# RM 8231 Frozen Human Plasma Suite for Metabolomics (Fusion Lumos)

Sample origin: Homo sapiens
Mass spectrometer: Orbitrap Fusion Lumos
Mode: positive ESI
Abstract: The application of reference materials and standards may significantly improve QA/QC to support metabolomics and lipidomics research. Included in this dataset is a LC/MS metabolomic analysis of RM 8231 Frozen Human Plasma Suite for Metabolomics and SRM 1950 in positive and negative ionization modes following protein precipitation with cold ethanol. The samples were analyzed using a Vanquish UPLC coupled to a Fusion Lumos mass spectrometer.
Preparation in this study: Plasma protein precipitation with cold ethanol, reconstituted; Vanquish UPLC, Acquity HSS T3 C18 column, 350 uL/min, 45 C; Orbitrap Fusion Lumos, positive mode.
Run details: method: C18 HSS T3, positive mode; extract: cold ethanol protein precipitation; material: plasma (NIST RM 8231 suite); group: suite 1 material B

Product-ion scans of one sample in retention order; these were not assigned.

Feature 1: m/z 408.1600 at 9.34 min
# Ion m/z, Intensity
80.947, 5
92.055, 3
100.119, 3
107.966, 10
158.030, 3
182.055, 35
184.082, 4
210.066, 6
210.086, 100
314.812, 4
408.160, 67

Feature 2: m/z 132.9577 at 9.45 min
# Ion m/z, Intensity
56.942, 6
68.982, 48
72.936, 4
86.992, 78
91.023, 5
101.008, 4
104.907, 9
105.002, 100
105.069, 7
119.018, 18
123.013, 15

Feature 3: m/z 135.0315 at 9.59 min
# Ion m/z, Intensity
56.964, 52
70.980, 18
79.054, 4
84.959, 100
88.990, 12
102.969, 12
107.000, 10

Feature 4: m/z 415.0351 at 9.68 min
# Ion m/z, Intensity
61.010, 4
73.046, 69
80.947, 4
91.056, 91
107.966, 6
295.193, 5
313.203, 18
326.965, 8
331.215, 9
344.926, 3
344.975, 100
415.035, 25

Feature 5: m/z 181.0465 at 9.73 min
# Ion m/z, Intensity
56.964, 9
84.959, 100
102.969, 12
121.028, 3
124.050, 7
149.023, 17
163.038, 8

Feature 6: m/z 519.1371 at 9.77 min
# Ion m/z, Intensity
73.046, 22
91.056, 22
107.966, 6
149.044, 21
167.054, 44
223.063, 5
225.042, 5
239.094, 11
280.260, 3
281.050, 12
283.029, 9
299.060, 100
344.975, 24
359.027, 7
415.035, 9

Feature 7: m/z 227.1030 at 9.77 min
# Ion m/z, Intensity
56.965, 21
84.959, 6
89.059, 7
100.990, 16
119.001, 16
126.043, 13
139.051, 29
145.016, 11
152.059, 5
161.064, 49
163.027, 40
174.072, 5
181.037, 8
183.077, 48
189.042, 17
205.090, 82
207.053, 33
227.103, 100

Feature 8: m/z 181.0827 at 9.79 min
# Ion m/z, Intensity
56.964, 9
84.959, 100
102.969, 12
124.050, 6
149.022, 16
163.038, 8

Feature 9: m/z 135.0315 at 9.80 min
# Ion m/z, Intensity
56.964, 57
70.980, 21
79.054, 3
84.959, 100
88.990, 13
102.969, 12
107.000, 10

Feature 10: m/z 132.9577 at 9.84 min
# Ion m/z, Intensity
56.942, 6
68.982, 51
72.937, 4
86.992, 80
91.023, 5
91.053, 3
101.008, 4
104.907, 8
105.002, 100
105.069, 7
119.018, 17
123.013, 16

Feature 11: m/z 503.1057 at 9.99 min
# Ion m/z, Intensity
73.046, 27
91.057, 32
107.966, 5
149.044, 31
167.055, 70
221.084, 4
239.094, 15
264.267, 3
281.050, 12
283.029, 6
299.060, 100
344.975, 29
359.027, 12
415.034, 14

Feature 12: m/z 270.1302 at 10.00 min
# Ion m/z, Intensity
56.965, 8
84.876, 5
84.959, 22
90.897, 4
102.970, 5
193.016, 7
206.021, 6
211.027, 13
224.031, 17
242.041, 11
262.778, 6
270.130, 100

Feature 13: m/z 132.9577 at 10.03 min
# Ion m/z, Intensity
56.942, 7
68.982, 50
72.937, 4
86.992, 81
91.023, 5
101.008, 4
104.907, 9
105.002, 100
105.069, 7
119.018, 17
123.013, 15

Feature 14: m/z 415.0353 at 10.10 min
# Ion m/z, Intensity
61.010, 3
73.046, 72
80.947, 5
86.096, 4
91.056, 96
107.966, 8
185.096, 5
295.193, 4
313.203, 20
326.966, 6
331.214, 9
344.975, 100
415.035, 21

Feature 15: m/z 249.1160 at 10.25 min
# Ion m/z, Intensity
56.964, 14
84.959, 10
89.059, 9
100.990, 11
119.001, 11
126.043, 8
139.051, 16
145.016, 8
161.064, 34
163.027, 30
174.071, 7
183.077, 23
189.042, 14
205.090, 30
207.053, 32
227.103, 59
233.068, 24
249.116, 100

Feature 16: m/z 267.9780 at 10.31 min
# Ion m/z, Intensity
117.056, 75
143.072, 36
144.043, 3
145.051, 13
169.051, 6
187.062, 4
197.973, 8
222.980, 4
225.967, 100
267.978, 11

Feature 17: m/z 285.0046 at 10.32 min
# Ion m/z, Intensity
57.069, 4
117.056, 34
131.072, 4
143.072, 24
145.051, 6
158.083, 7
169.051, 4
187.062, 3
197.973, 5
211.988, 4
225.967, 100
238.999, 6
267.978, 44
268.977, 3
285.008, 4

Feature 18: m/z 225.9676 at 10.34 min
# Ion m/z, Intensity
57.069, 4
117.056, 100
134.096, 5
144.043, 13
145.051, 18
225.967, 17

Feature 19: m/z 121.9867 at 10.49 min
# Ion m/z, Intensity
56.964, 11
57.934, 100
59.940, 14
66.041, 3
67.054, 4
71.951, 5
79.053, 5
94.064, 8
95.048, 5
105.069, 4
107.971, 16

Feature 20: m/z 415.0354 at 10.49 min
# Ion m/z, Intensity
73.046, 62
80.947, 3
91.056, 87
107.966, 7
295.193, 4
313.204, 20
326.966, 6
331.214, 14
344.975, 100
399.003, 4
415.035, 21

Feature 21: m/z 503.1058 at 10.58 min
# Ion m/z, Intensity
73.046, 27
91.057, 32
107.966, 9
149.044, 31
167.054, 73
239.094, 15
264.267, 4
281.051, 12
283.029, 7
299.060, 100
344.975, 32
359.027, 15
415.035, 16

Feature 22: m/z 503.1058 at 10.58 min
# Ion m/z, Intensity
73.046, 36
91.057, 45
107.966, 35
149.044, 39
150.045, 10
167.054, 84
168.055, 29
239.094, 19
240.095, 13
281.051, 10
282.051, 8
299.061, 78
300.061, 100
344.975, 19
345.975, 34
359.027, 8
360.028, 18
416.035, 21

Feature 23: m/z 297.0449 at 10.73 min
# Ion m/z, Intensity
57.069, 5
73.046, 4
81.069, 5
84.959, 31
91.057, 4
95.085, 4
102.970, 4
158.995, 3
237.027, 10
265.020, 4
266.998, 16
269.014, 5
281.049, 3
282.994, 5
283.029, 100
285.011, 5
285.045, 32
297.045, 83

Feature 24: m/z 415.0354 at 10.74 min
# Ion m/z, Intensity
73.046, 72
80.947, 6
91.056, 96
107.966, 7
295.195, 5
313.203, 20
326.966, 7
331.214, 14
344.975, 100
345.024, 3
415.035, 24

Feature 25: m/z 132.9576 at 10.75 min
# Ion m/z, Intensity
56.942, 6
68.982, 49
72.936, 4
86.992, 77
91.023, 5
101.008, 4
104.907, 8
105.002, 100
105.069, 6
119.018, 18
123.013, 15

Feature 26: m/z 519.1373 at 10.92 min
# Ion m/z, Intensity
73.046, 23
91.056, 22
107.966, 6
149.044, 21
167.054, 42
223.062, 4
225.041, 5
239.093, 12
281.050, 10
283.029, 10
299.060, 100
344.975, 26
359.026, 9
415.036, 10

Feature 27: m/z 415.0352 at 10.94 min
# Ion m/z, Intensity
73.046, 63
91.056, 88
107.966, 9
295.193, 4
313.204, 13
326.966, 8
331.214, 10
344.975, 100
415.035, 26

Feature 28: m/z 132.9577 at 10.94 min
# Ion m/z, Intensity
56.942, 6
68.982, 49
72.937, 4
86.992, 78
91.023, 6
101.008, 4
104.907, 8
105.002, 100
105.069, 7
119.018, 19
123.013, 15

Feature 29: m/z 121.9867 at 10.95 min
# Ion m/z, Intensity
56.964, 10
57.934, 100
59.940, 15
67.054, 4
71.951, 4
79.054, 5
94.064, 8
95.048, 4
105.069, 4
107.971, 16

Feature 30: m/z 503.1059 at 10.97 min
# Ion m/z, Intensity
73.046, 30
91.057, 32
107.966, 7
149.044, 34
167.055, 69
221.083, 5
239.094, 17
264.267, 4
281.051, 12
283.029, 6
299.060, 100
344.975, 31
359.027, 13
415.034, 18

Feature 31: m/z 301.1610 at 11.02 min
# Ion m/z, Intensity
56.964, 2
67.054, 2
84.959, 3
120.940, 2
259.115, 14
268.976, 4
270.977, 2
285.028, 3
301.161, 100

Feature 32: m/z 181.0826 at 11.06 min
# Ion m/z, Intensity
56.964, 9
84.959, 100
102.969, 12
124.050, 4
149.022, 13
163.038, 7

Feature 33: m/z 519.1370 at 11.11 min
# Ion m/z, Intensity
73.046, 23
91.056, 25
107.966, 4
149.044, 23
167.054, 46
181.070, 3
225.042, 7
239.094, 12
281.051, 11
283.029, 6
299.060, 100
344.975, 27
359.027, 10
415.035, 11

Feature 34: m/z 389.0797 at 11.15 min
# Ion m/z, Intensity
56.965, 24
188.037, 63
206.048, 73
214.018, 4
224.058, 9
232.027, 17
250.038, 100
268.048, 63
389.079, 10

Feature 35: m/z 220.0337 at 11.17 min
# Ion m/z, Intensity
56.964, 57
65.885, 3
70.980, 16
84.959, 5
88.952, 4
88.990, 8
130.064, 100
131.071, 4
132.075, 11
188.037, 12
204.145, 11
205.157, 6
206.010, 39
206.048, 19
218.100, 3
220.033, 15

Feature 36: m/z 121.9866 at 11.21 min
# Ion m/z, Intensity
56.964, 10
57.934, 100
58.932, 3
59.940, 19
66.041, 3
67.054, 4
71.951, 5
79.054, 4
94.064, 7
95.048, 5
107.971, 16

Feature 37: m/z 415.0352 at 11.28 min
# Ion m/z, Intensity
61.010, 4
73.046, 71
80.947, 5
91.056, 100
107.966, 12
313.203, 21
326.966, 8
331.213, 12
344.926, 4
344.974, 98
415.035, 23

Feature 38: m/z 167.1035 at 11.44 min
# Ion m/z, Intensity
56.964, 20
58.942, 7
70.980, 13
76.953, 4
84.959, 100
88.990, 8
102.969, 12
104.947, 7
106.963, 6
107.000, 6
121.016, 3
124.050, 4

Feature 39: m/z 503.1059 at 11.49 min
# Ion m/z, Intensity
73.046, 42
91.057, 46
107.966, 39
149.044, 44
150.045, 10
167.054, 89
168.055, 29
239.093, 12
240.095, 13
281.052, 13
282.054, 12
299.060, 88
300.061, 100
344.976, 22
345.976, 42
359.027, 9
360.027, 20
416.035, 21

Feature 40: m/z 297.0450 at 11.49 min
# Ion m/z, Intensity
56.964, 5
57.069, 5
71.085, 4
81.069, 3
84.959, 32
91.057, 4
95.085, 6
101.949, 3
109.100, 4
135.116, 4
158.995, 3
211.063, 4
266.998, 16
267.030, 5
283.029, 100
285.012, 6
285.045, 36
297.045, 89

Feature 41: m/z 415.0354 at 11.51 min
# Ion m/z, Intensity
61.010, 4
73.046, 61
80.947, 6
91.056, 91
105.072, 4
107.966, 8
295.194, 5
313.203, 18
326.965, 6
331.214, 9
344.975, 100
345.023, 3
415.036, 24

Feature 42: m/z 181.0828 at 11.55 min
# Ion m/z, Intensity
56.964, 9
84.959, 100
102.970, 12
124.050, 3
149.022, 12
163.038, 6

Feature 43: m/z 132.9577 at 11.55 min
# Ion m/z, Intensity
56.942, 5
68.982, 48
86.992, 81
91.023, 6
101.008, 4
104.907, 8
105.002, 100
105.069, 6
119.018, 20
123.013, 15

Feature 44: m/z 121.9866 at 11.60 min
# Ion m/z, Intensity
56.964, 10
57.934, 100
59.940, 18
66.041, 3
67.054, 4
71.951, 4
79.054, 4
80.049, 3
94.064, 7
95.048, 4
105.069, 4
107.971, 16

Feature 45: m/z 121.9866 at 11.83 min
# Ion m/z, Intensity
56.964, 8
57.934, 100
58.932, 3
59.940, 18
66.041, 4
67.054, 3
79.054, 4
94.064, 7
95.048, 3
105.069, 4
107.971, 16

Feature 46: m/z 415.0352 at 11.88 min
# Ion m/z, Intensity
61.010, 4
73.046, 70
80.947, 7
91.056, 100
105.072, 4
107.966, 11
295.193, 4
313.203, 13
326.966, 6
331.212, 5
344.975, 99
345.025, 3
415.035, 23

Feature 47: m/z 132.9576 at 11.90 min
# Ion m/z, Intensity
56.942, 7
68.981, 50
72.936, 4
86.992, 81
91.023, 5
91.053, 4
101.007, 4
104.907, 6
105.002, 100
105.069, 8
119.018, 19
123.013, 16

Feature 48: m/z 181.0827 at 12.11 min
# Ion m/z, Intensity
56.964, 10
65.038, 5
84.959, 100
95.048, 4
102.969, 11
121.028, 11
121.039, 3
124.050, 11
133.027, 5
135.043, 5
138.065, 5
149.022, 49
149.044, 3
163.038, 26
167.055, 5

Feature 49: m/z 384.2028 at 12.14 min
# Ion m/z, Intensity
57.069, 2
62.935, 2
69.069, 3
81.069, 6
93.069, 2
95.084, 2
96.087, 2
120.079, 3
129.890, 2
164.918, 3
384.203, 100

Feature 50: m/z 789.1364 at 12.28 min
# Ion m/z, Intensity
70.065, 5
73.034, 4
84.080, 5
86.096, 20
124.999, 9
164.920, 4
184.072, 100
222.018, 5
250.172, 4
356.064, 4
384.244, 4
406.064, 11
412.738, 5
758.877, 4

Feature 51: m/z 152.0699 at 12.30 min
# Ion m/z, Intensity
65.038, 34
67.053, 15
79.053, 29
80.048, 33
81.056, 15
82.064, 17
92.048, 60
94.064, 16
96.080, 24
106.064, 33
107.048, 26
109.051, 32
110.059, 100
120.043, 53
123.067, 16
124.020, 17
124.074, 44
134.059, 23

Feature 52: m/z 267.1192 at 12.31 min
# Ion m/z, Intensity
197.107, 19
211.122, 5
212.094, 5
225.102, 100
239.117, 30

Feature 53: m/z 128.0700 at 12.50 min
# Ion m/z, Intensity
55.054, 4
68.049, 3
70.064, 100
82.064, 7
83.072, 6
100.075, 66
102.046, 4
128.070, 10

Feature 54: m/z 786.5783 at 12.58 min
# Ion m/z, Intensity
60.080, 4
86.096, 16
87.099, 6
124.999, 9
184.073, 100
185.076, 41
186.077, 39
187.080, 8

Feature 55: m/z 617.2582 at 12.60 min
# Ion m/z, Intensity
202.083, 20
285.122, 20
287.135, 7
297.122, 100
297.159, 7
298.126, 9
299.138, 46
300.110, 11
300.142, 9
301.114, 22
313.117, 72
313.153, 14
315.166, 10
526.216, 16
544.223, 9
581.238, 53
599.246, 59
617.257, 19

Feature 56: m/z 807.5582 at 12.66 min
# Ion m/z, Intensity
57.070, 5
71.073, 5
86.096, 36
87.099, 7
124.999, 9
146.981, 28
147.984, 5
148.986, 6
184.073, 100
185.076, 12
623.495, 6
624.495, 9

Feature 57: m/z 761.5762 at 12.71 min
# Ion m/z, Intensity
60.080, 4
86.096, 15
87.099, 4
124.999, 8
184.073, 100
185.076, 30
186.077, 22

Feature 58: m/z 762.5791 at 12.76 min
# Ion m/z, Intensity
60.080, 4
86.096, 15
87.099, 5
124.999, 8
184.073, 100
185.076, 40
186.077, 42
187.080, 10

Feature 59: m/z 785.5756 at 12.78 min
# Ion m/z, Intensity
60.080, 4
71.072, 4
86.096, 22
94.117, 4
99.027, 4
124.999, 11
149.942, 3
184.072, 100
185.075, 24
186.077, 18
273.063, 4
654.289, 4

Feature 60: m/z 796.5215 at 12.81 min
# Ion m/z, Intensity
71.072, 9
78.915, 6
86.096, 49
124.999, 6
162.955, 55
184.072, 100
273.100, 6
538.275, 7
638.624, 6

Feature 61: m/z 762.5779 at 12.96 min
# Ion m/z, Intensity
60.080, 3
86.096, 16
87.099, 4
104.106, 4
124.999, 8
184.073, 100
185.076, 30
186.077, 25
187.080, 5

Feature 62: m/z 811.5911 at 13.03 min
# Ion m/z, Intensity
60.080, 5
86.096, 18
124.999, 10
184.073, 100
185.076, 17
186.077, 11

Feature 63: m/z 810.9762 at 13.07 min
# Ion m/z, Intensity
60.080, 4
86.096, 15
87.099, 3
104.106, 3
124.999, 9
184.072, 100
185.076, 23
186.077, 10

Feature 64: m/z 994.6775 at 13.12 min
# Ion m/z, Intensity
86.096, 11
124.999, 6
184.072, 100
185.076, 27
186.077, 17

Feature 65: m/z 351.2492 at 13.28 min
# Ion m/z, Intensity
136.015, 6
165.922, 7
181.945, 7
206.824, 6
319.193, 17
337.204, 48
351.249, 100

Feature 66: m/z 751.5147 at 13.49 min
# Ion m/z, Intensity
146.981, 12
184.073, 8
210.980, 5
248.781, 6
251.946, 5
279.937, 5
322.937, 5
381.302, 4
383.216, 7
751.515, 100

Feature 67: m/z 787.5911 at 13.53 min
# Ion m/z, Intensity
60.080, 3
86.096, 15
124.999, 8
184.073, 100
185.076, 23
186.077, 17

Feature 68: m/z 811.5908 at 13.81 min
# Ion m/z, Intensity
60.080, 4
86.096, 23
87.099, 4
124.999, 10
184.072, 100
185.076, 24
186.077, 17

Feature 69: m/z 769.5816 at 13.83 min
# Ion m/z, Intensity
60.080, 4
86.096, 16
87.099, 5
124.999, 8
184.072, 100
185.076, 32
186.077, 22
187.080, 3

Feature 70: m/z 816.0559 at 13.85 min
# Ion m/z, Intensity
60.080, 4
71.072, 3
86.096, 22
104.106, 3
124.999, 10
184.073, 100
185.076, 13

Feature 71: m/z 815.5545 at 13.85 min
# Ion m/z, Intensity
60.080, 3
71.072, 3
86.096, 26
104.106, 3
124.999, 10
184.073, 100
185.076, 12

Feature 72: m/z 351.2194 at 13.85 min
# Ion m/z, Intensity
56.964, 10
319.193, 96
337.203, 100
351.219, 7

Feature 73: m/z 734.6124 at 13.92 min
# Ion m/z, Intensity
60.080, 4
86.096, 14
87.099, 5
124.999, 6
184.073, 100
185.076, 31
186.077, 25
187.080, 4

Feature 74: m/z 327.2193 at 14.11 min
# Ion m/z, Intensity
56.964, 25
57.070, 6
95.085, 4
295.194, 21
313.204, 100
327.221, 5
